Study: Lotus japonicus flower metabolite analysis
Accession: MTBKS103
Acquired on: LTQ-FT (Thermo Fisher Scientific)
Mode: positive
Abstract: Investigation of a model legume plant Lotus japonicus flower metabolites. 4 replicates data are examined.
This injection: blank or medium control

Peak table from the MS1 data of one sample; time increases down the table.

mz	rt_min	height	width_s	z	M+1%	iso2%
261.131	40.84	1.9e4	26	-	-	-
329.239	40.85	2.7e4	4	-	-	-
207.159	40.85	7.9e3	30	-	-	-
284.207	40.88	4.8e4	5	-	-	-
250.209	40.88	1.3e4	28	-	-	-
373.263	40.88	5.2e3	10	-	-	-
252.216	40.90	5.1e4	3	-	-	-
217.105	40.91	7.2e3	7	-	-	-
432.279	40.93	1.2e4	5	-	-	-
224.185	40.93	3.8e3	5	-	-	-
295.267	40.95	2.8e4	13	-	-	-
272.191	40.95	1.2e4	24	-	-	-
240.180	40.95	8.7e3	8	-	-	-
239.149	40.96	7.1e3	10	-	-	-
285.210	40.99	2.8e4	3	-	-	-
329.237	40.99	2.3e4	4	-	-	-
345.231	40.99	3.6e3	6	-	-	-
392.288	41.02	3.8e3	3	-	-	-
217.104	41.02	8.0e3	6	-	-	-
266.232	41.06	7.3e4	6	-	-	-
284.207	41.07	5.0e4	10	-	-	-
327.201	41.07	6.6e3	5	-	-	-
207.159	41.07	6.4e3	8	-	-	-
229.141	41.07	5.7e3	12	-	-	-
217.105	41.09	9.3e3	6	-	-	-
279.093	41.10	1.4e4	13	-	-	-
324.151	41.10	1.4e4	12	-	-	-
549.274	41.10	9.5e3	12	-	-	-
249.206	41.12	6.4e4	10	-	-	-
239.148	41.12	5.7e3	7	-	-	-
271.188	41.14	5.9e4	6	-	-	-
256.175	41.14	1.0e4	36	-	-	-
266.232	41.17	7.1e4	9	1	16	-
217.105	41.17	6.8e3	4	-	-	-
388.256	41.18	4.3e4	3	-	-	-
249.206	41.21	5.5e4	4	-	-	-
261.131	41.21	1.9e4	9	-	-	-
207.159	41.23	5.7e3	4	-	-	-
295.267	41.25	2.3e4	10	-	-	-
327.201	41.25	5.9e3	6	-	-	-
